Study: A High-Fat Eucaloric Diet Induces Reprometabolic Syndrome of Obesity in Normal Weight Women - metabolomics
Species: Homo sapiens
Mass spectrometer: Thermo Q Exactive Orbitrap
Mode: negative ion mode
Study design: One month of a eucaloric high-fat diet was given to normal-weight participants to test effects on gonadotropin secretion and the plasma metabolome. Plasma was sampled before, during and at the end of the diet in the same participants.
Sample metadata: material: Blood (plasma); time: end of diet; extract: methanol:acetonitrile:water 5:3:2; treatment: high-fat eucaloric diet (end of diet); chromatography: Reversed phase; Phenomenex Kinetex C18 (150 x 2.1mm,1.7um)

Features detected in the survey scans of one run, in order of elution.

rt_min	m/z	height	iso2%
4.66	150.946	1.0e4	-
4.66	131.035	2.3e4	-
4.66	172.964	1.2e4	-
4.67	256.919	1.0e4	-
4.72	172.964	1.3e4	-
4.72	115.002	1.7e4	-
4.72	210.913	1.1e4	-
4.75	131.035	1.7e4	-
4.75	209.068	1.4e4	-
4.75	147.040	1.2e4	-
4.75	90.026	1.2e4	-
4.75	93.000	1.2e4	-
4.75	196.894	1.2e4	-
4.75	128.009	1.1e4	-
4.75	112.026	1.1e4	-
4.75	142.013	1.0e4	-
4.76	172.965	1.3e4	-
4.76	185.056	1.1e4	-
4.76	235.954	1.0e4	-
4.76	137.966	1.0e4	-
4.80	370.869	1.0e4	-
4.80	174.886	1.0e4	-
4.81	131.035	1.5e4	-
4.82	115.002	1.8e4	-
4.82	83.026	1.5e4	-
4.90	72.992	1.3e5	-
4.90	168.972	1.1e4	-
4.94	131.035	1.6e4	-
